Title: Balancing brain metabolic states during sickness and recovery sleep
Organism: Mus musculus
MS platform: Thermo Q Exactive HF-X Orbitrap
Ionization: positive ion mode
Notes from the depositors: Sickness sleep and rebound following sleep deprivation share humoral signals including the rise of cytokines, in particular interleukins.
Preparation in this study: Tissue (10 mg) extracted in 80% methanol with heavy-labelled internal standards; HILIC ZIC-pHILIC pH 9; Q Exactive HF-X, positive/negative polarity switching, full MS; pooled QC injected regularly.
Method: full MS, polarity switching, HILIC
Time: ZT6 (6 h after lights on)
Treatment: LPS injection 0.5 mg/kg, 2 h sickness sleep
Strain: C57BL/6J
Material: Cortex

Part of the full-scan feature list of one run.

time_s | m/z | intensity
82 | 724.5253 | 2.4e6
82 | 621.3087 | 2.3e6
82 | 79.6065 | 2.0e6
82 | 744.5521 | 1.9e6
82 | 728.5560 | 1.7e6
82 | 728.4465 | 1.3e6
82 | 79.6073 | 1.2e6
82 | 638.3343 | 1.1e6
82 | 718.5351 | 1.1e6
82 | 427.2633 | 1.1e6
82 | 702.5408 | 1.0e6
82 | 537.3118 | 7.1e5
83 | 79.4958 | 5.6e6
83 | 654.3300 | 5.2e6
83 | 178.6171 | 5.2e6
83 | 746.4565 | 5.0e6
83 | 657.3729 | 4.8e6
83 | 441.7867 | 4.6e6
83 | 498.8025 | 4.1e6
83 | 141.0655 | 3.2e6
83 | 455.1799 | 3.1e6
83 | 178.8653 | 2.7e6
83 | 435.2476 | 2.7e6
83 | 601.3104 | 2.7e6
83 | 178.8678 | 2.3e6
83 | 332.8708 | 1.9e6
83 | 389.2526 | 1.8e6
83 | 641.3772 | 1.5e6
83 | 205.1218 | 1.5e6
83 | 219.1735 | 1.4e6
83 | 692.3064 | 1.4e6
83 | 713.4358 | 1.3e6
83 | 351.2423 | 1.2e6
83 | 163.1113 | 1.2e6
83 | 380.1821 | 1.1e6
83 | 81.1608 | 1.1e6
83 | 762.4516 | 1.1e6
83 | 219.1697 | 1.0e6
83 | 680.4789 | 1.0e6
83 | 674.3997 | 9.7e5
83 | 800.5031 | 9.5e5
83 | 118.2959 | 8.9e5
83 | 118.2972 | 8.0e5
83 | 548.2992 | 7.5e5
83 | 81.1616 | 7.0e5
83 | 379.2267 | 6.0e5
83 | 836.5200 | 5.8e5
83 | 192.1014 | 5.5e5
84 | 490.4006 | 3.5e6
84 | 294.8604 | 2.7e6
84 | 425.7735 | 2.0e6
84 | 458.4191 | 1.6e6
84 | 420.2521 | 1.5e6
84 | 531.2728 | 1.3e6
84 | 713.4204 | 1.3e6
84 | 372.2188 | 1.2e6
84 | 571.4275 | 1.1e6
84 | 301.2012 | 9.1e5
84 | 177.0866 | 9.0e5
84 | 583.3754 | 7.6e5
84 | 485.2883 | 6.4e5
84 | 486.4499 | 4.7e5
85 | 468.4400 | 3.9e6
85 | 256.8498 | 1.8e6
85 | 878.5672 | 1.1e6
85 | 399.2495 | 1.0e6
85 | 593.4400 | 9.4e5
85 | 678.4766 | 9.1e5
85 | 429.2345 | 8.8e5
85 | 722.5025 | 7.4e5
85 | 543.3384 | 5.6e5
85 | 681.9950 | 5.5e5
86 | 599.3886 | 4.5e6
86 | 98.9839 | 3.9e6
86 | 742.6343 | 2.3e6
86 | 854.5659 | 1.5e6
86 | 444.4399 | 1.3e6
86 | 590.4246 | 1.3e6
86 | 804.5514 | 1.3e6
86 | 576.4092 | 1.2e6
86 | 546.3988 | 1.1e6
86 | 315.2030 | 1.1e6
86 | 502.3724 | 9.3e5
86 | 370.2579 | 9.0e5
86 | 637.4673 | 8.7e5
86 | 830.5665 | 8.4e5
86 | 223.0631 | 8.2e5
88 | 430.2424 | 4.8e6
88 | 430.3881 | 2.8e6
88 | 391.2832 | 2.3e6
88 | 468.3435 | 1.7e6
88 | 746.6037 | 1.6e6
88 | 84.6191 | 1.5e6
88 | 204.1049 | 1.3e6
88 | 140.0104 | 1.1e6
88 | 86.9504 | 9.6e5
88 | 526.3600 | 9.5e5
88 | 89.6170 | 9.5e5
88 | 424.3621 | 9.4e5
88 | 344.2210 | 9.1e5
